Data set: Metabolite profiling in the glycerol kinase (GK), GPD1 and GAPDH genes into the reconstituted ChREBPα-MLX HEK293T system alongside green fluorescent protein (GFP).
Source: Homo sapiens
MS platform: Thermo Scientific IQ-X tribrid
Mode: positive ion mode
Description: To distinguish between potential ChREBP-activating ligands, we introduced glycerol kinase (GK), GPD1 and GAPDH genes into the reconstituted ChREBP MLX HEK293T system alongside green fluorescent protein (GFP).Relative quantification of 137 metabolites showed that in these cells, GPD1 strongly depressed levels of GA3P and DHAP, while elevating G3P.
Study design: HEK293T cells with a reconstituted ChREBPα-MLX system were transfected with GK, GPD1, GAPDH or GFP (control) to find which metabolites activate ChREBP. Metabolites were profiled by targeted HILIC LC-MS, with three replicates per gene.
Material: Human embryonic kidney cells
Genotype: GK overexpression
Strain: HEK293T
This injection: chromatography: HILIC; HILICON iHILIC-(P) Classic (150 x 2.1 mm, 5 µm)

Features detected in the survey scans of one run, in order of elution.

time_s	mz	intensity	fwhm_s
647	618.998	1.5e5	8
647	581.042	1.1e5	6
647	422.037	9.7e4	8
647	192.123	7.5e4	14
647	603.024	7.5e4	8
647	266.056	5.8e4	24
647	309.166	5.0e4	16
647	640.980	4.7e4	8
647	789.080	4.6e4	13
647	290.269	4.0e4	73
647	160.902	3.6e4	16
647	845.371	3.3e4	25
647	250.988	3.2e4	28
648	206.164	4.4e4	11
651	406.146	4.7e4	8
651	206.143	4.2e4	13
651	132.083	3.9e4	5
653	114.071	4.6e4	79
653	116.075	3.2e4	21
653	254.161	3.2e4	19
655	392.131	3.5e4	10
656	563.979	5.7e5	8
656	561.953	1.1e5	11
656	390.960	5.2e4	10
656	152.057	3.8e4	10
656	586.995	3.1e4	8
656	97.028	3.0e4	13
658	545.968	4.4e5	10
658	562.995	5.2e4	10
658	583.925	3.6e4	11
658	643.945	3.5e4	13
662	203.142	7.7e4	13
662	203.139	7.3e4	13
662	399.901	4.8e4	13
664	204.148	1.6e5	13
664	158.129	6.9e4	13
667	132.079	8.9e4	11
669	162.113	4.9e5	8
669	258.111	4.3e5	8
669	156.077	2.2e5	22
669	146.118	8.5e4	10
669	133.074	7.9e4	13
669	126.022	4.8e4	13
672	186.137	4.9e4	13
674	371.266	1.1e5	13
675	248.143	2.0e5	11
675	160.076	1.2e5	19
675	188.176	1.2e5	35
675	238.637	6.3e4	11
675	177.102	5.2e4	19
675	418.908	5.2e4	13
675	198.209	4.7e4	32
675	144.928	3.7e4	28
675	135.077	3.6e4	87
677	338.526	6.6e4	10
677	345.250	5.8e4	11
677	173.129	3.5e4	13
677	282.182	3.4e4	11
680	137.071	7.8e4	16
680	933.118	4.8e4	21
683	160.902	8.1e4	30
683	744.499	6.9e4	11
683	176.876	6.7e4	27
683	437.915	6.7e4	8
683	991.374	4.5e4	10
683	909.941	4.4e4	16
683	744.954	4.3e4	13
683	932.942	3.8e4	16
683	818.748	3.3e4	13
685	130.086	2.2e5	16
685	144.138	4.4e4	9
686	233.655	3.2e5	16
686	819.048	7.2e4	14
686	189.150	6.7e4	11
686	189.170	6.6e4	13
686	190.157	5.7e4	10
686	991.125	4.5e4	11
688	220.647	1.8e5	13
688	744.590	1.2e5	10
688	744.772	1.2e5	11
688	744.681	1.1e5	13
688	819.248	1.0e5	13
688	94.930	9.2e4	27
688	819.148	5.9e4	11
688	189.168	5.7e4	9
688	132.082	5.0e4	5
688	155.154	4.4e4	312
688	745.136	4.3e4	5
688	818.948	4.0e4	13
688	910.053	3.9e4	8
688	87.055	3.9e4	90
688	196.878	3.7e4	27
691	475.054	1.9e5	8
691	146.165	9.2e4	25
691	881.279	7.7e4	11
691	207.124	7.3e4	124
691	133.100	7.1e4	9
691	244.166	6.9e4	9
691	910.164	6.8e4	6
691	113.071	5.8e4	213
691	991.250	5.6e4	11
691	745.046	4.8e4	19
691	97.076	4.6e4	225
691	115.123	4.3e4	39
691	174.896	4.1e4	32
691	158.922	4.0e4	30
691	209.165	3.9e4	107
691	881.168	3.8e4	16
691	110.060	3.7e4	30
691	991.188	3.3e4	28
691	237.196	3.3e4	9
693	268.104	5.7e5	167
693	90.091	3.2e5	293
693	83.060	3.1e5	41
693	289.238	3.0e5	57
693	214.647	2.7e5	11
693	102.128	2.5e5	178
693	99.055	2.3e5	178
693	70.065	2.2e5	19
693	171.138	2.1e5	296
693	208.170	2.0e5	186
693	125.071	1.6e5	185
693	194.118	1.6e5	173
693	100.112	1.5e5	57
693	371.316	1.4e5	30
693	202.180	1.4e5	92
693	212.165	1.4e5	175
693	279.094	1.2e5	145
693	101.071	1.2e5	55
693	158.154	1.1e5	183
693	779.338	9.8e4	8
693	310.202	8.2e4	44
693	234.077	7.1e4	23
693	221.149	6.0e4	16
693	744.863	6.0e4	16
693	421.174	5.6e4	9
693	241.155	4.8e4	127
693	174.124	4.7e4	8
693	165.114	4.6e4	130
693	933.001	4.2e4	8
693	127.050	4.0e4	189
693	97.040	3.9e4	174
693	952.744	3.9e4	6
693	122.081	3.9e4	58
693	400.245	3.7e4	17
693	309.218	3.4e4	44
693	139.087	3.3e4	95
693	169.134	3.2e4	55
693	239.149	3.1e4	20
693	134.094	3.1e4	8
693	277.095	3.1e4	23
693	322.213	3.0e4	96
693	228.232	3.0e4	25
694	250.051	4.0e5	16
694	266.056	1.6e5	16
694	85.076	1.1e5	22
694	571.152	9.4e4	11
694	191.139	9.3e4	14
694	397.990	9.0e4	12
694	382.016	8.8e4	14
694	587.126	7.9e4	11
694	250.082	7.9e4	19
694	932.883	6.2e4	9
696	703.085	8.8e4	9
696	555.148	4.2e4	11
697	130.050	4.8e5	14
697	665.129	4.3e5	8
697	286.056	3.0e5	9
697	148.061	2.7e5	12
697	276.072	2.6e5	9
697	681.103	2.6e5	8
697	258.061	1.2e5	9
697	260.186	6.6e4	12
697	660.174	5.8e4	6
697	80.519	5.2e4	8
697	80.520	4.9e4	8
697	185.077	4.3e4	16
697	132.082	4.2e4	19
697	116.073	3.9e4	8
697	114.070	3.7e4	22
699	367.136	2.1e5	9
699	779.793	6.8e4	31
699	540.144	6.1e4	6
699	425.141	5.5e4	8
699	779.976	5.3e4	11
699	228.087	4.9e4	16
699	228.113	4.6e4	8
699	240.051	4.1e4	8
699	212.056	3.4e4	6
699	779.247	3.1e4	27
699	369.229	3.0e4	9
700	343.235	1.6e5	14
700	190.108	1.2e5	16
700	252.049	3.2e4	12
700	228.111	3.2e4	14
702	258.110	6.5e5	12
702	133.074	7.9e4	20
702	172.121	4.1e4	11
702	715.145	3.2e4	9
705	298.188	7.1e4	14
705	857.672	5.8e4	17
705	857.571	5.6e4	30
707	779.611	1.4e5	19
708	373.245	2.3e5	13
708	857.271	8.0e4	6
708	952.522	7.1e4	14
708	715.061	5.1e4	31
708	988.825	3.7e4	11
708	196.878	3.2e4	35
713	199.181	4.9e5	377
713	213.640	4.6e5	11
713	714.728	3.0e5	11
713	779.520	2.9e5	6
713	88.076	2.0e5	174
713	72.081	1.8e5	24
713	714.477	1.8e5	13
713	714.561	1.7e5	19
713	95.060	1.6e5	97
713	714.644	1.5e5	28
713	779.702	1.4e5	27
713	779.429	1.2e5	19
713	187.127	1.1e5	106
713	176.876	1.1e5	35
713	508.004	1.0e5	6
713	306.265	9.7e4	21
713	857.371	9.2e4	13
713	714.393	8.9e4	13
713	172.153	8.6e4	384
713	779.884	7.9e4	8
713	857.471	7.6e4	19
713	117.066	7.6e4	27
713	195.123	7.5e4	170
713	174.896	7.5e4	8
713	111.055	7.4e4	310
713	714.978	7.3e4	24
713	226.144	7.2e4	164
713	426.272	6.5e4	8
713	279.160	6.4e4	24
713	125.107	5.6e4	178
713	988.881	5.5e4	11
713	179.064	5.4e4	6
713	932.884	5.4e4	11
713	857.170	5.3e4	10
713	933.119	5.2e4	5
713	185.092	5.1e4	169
713	163.133	4.6e4	302
713	143.082	4.5e4	392
713	240.160	4.4e4	6
713	109.076	4.4e4	260
713	346.048	4.4e4	6
713	988.706	4.0e4	11
713	158.922	3.9e4	35
713	100.039	3.9e4	169
713	224.128	3.8e4	151
713	857.772	3.7e4	19
713	138.066	3.6e4	180
713	128.082	3.6e4	51
713	142.086	3.6e4	76
713	325.213	3.5e4	6
713	114.091	3.5e4	22
713	857.873	3.4e4	13
713	988.530	3.3e4	9
713	991.312	3.3e4	14
713	225.197	3.2e4	154
713	372.320	3.2e4	98
713	881.279	3.1e4	16
713	133.105	3.1e4	17
713	178.874	3.0e4	11
713	991.183	3.0e4	10
714	144.102	2.7e5	14
714	258.110	1.2e5	8
714	133.074	4.2e4	10
719	485.309	8.8e4	13
719	428.038	6.3e4	10
719	98.097	4.3e4	16
721	188.140	2.5e5	13
721	199.132	1.5e5	13
731	186.124	1.1e5	14
734	162.113	4.2e5	6
734	255.098	3.0e5	18
734	144.928	5.8e4	35
734	152.022	3.1e4	37
735	160.902	1.4e5	35
735	94.930	1.2e5	37
735	146.165	1.1e5	37
735	269.108	6.6e4	75
735	290.241	6.2e4	75
735	102.066	5.5e4	304
735	421.174	5.3e4	11
735	149.024	5.2e4	183
735	127.087	4.8e4	369
735	225.160	3.5e4	19
735	143.040	3.3e4	16
735	78.956	3.2e4	42
735	156.138	3.1e4	248
735	769.151	3.0e4	6
735	120.024	3.0e4	178
742	147.077	5.4e5	8
742	130.050	2.3e5	10
742	262.889	8.7e4	8
742	148.061	8.7e4	10
742	300.845	6.5e4	10
742	316.819	6.4e4	8
742	133.074	5.3e4	8
742	146.118	5.0e4	18
742	487.214	4.0e4	11
742	126.022	3.4e4	14
743	278.863	1.9e5	8
743	274.960	7.8e4	8
743	306.077	4.1e4	6
743	338.801	3.2e4	10
751	147.105	6.2e4	17
753	258.110	3.4e5	16
753	216.632	3.2e5	9
753	194.085	2.7e5	19
753	234.077	4.3e4	24
753	432.257	3.6e4	9
754	358.201	4.9e5	14
754	129.102	4.7e5	14
754	99.092	3.7e5	14
754	100.076	1.3e5	21
754	85.065	1.0e5	14
754	207.051	9.7e4	14
754	117.102	8.3e4	19
754	223.025	6.2e4	14
754	241.228	4.5e4	9
754	82.065	4.5e4	17
754	340.191	4.4e4	14
756	184.074	5.4e5	16
756	185.069	2.8e5	13
756	147.120	1.4e5	14
756	169.095	6.6e4	11
756	101.107	5.0e4	14
756	207.092	3.6e4	14
756	147.103	3.3e4	17
756	147.127	3.1e4	11
756	315.188	3.1e4	13
756	112.076	3.0e4	19
758	147.118	2.1e5	11
758	147.121	1.3e5	8
758	130.089	1.3e5	8
758	130.092	6.0e4	11
759	273.654	4.6e5	9
759	148.110	1.2e5	14
759	84.082	6.7e4	13
759	191.077	6.2e4	14
759	546.300	4.3e4	11
759	147.123	3.5e4	14
759	130.082	3.2e4	6
761	250.051	2.6e5	22
761	266.056	1.3e5	22
761	250.082	5.9e4	22
761	228.113	5.0e4	19
761	174.124	4.3e4	16
761	228.089	3.9e4	21
762	188.140	1.4e5	11
764	366.194	5.9e4	11
767	330.676	5.8e4	11
767	302.165	3.7e4	11
769	162.113	1.6e5	6
769	258.111	1.4e5	6
769	337.900	1.3e5	11
772	112.087	1.7e5	6
773	123.055	5.3e5	127
773	157.170	2.3e5	74
775	175.109	7.7e4	13
777	175.126	5.8e4	16
777	175.131	3.7e4	18
780	127.098	6.1e5	13
780	112.087	3.4e5	13
780	176.116	1.7e5	16
780	70.065	1.5e5	16
780	213.075	1.4e5	13
780	386.208	1.2e5	14
780	145.109	9.8e4	14
780	129.114	6.7e4	13
780	197.101	6.5e4	13
780	158.093	6.3e4	16
780	402.212	6.2e4	11
780	174.088	5.9e4	13
780	235.057	4.7e4	10
780	173.104	4.3e4	14
785	120.102	5.3e4	145
786	74.097	6.1e5	93
796	144.113	4.3e4	15
801	252.163	2.5e5	11
811	74.097	5.2e5	8
827	74.097	5.8e5	21
829	85.076	1.2e5	119
837	104.082	4.2e4	28
838	74.097	5.4e5	8
842	188.176	1.1e5	49
843	218.187	4.6e5	43
858	74.097	5.0e5	23
861	124.087	3.8e5	92
875	176.876	6.6e4	103
878	160.902	1.3e5	105
880	200.894	3.6e4	13
881	74.097	4.5e5	12
881	103.087	1.1e5	95
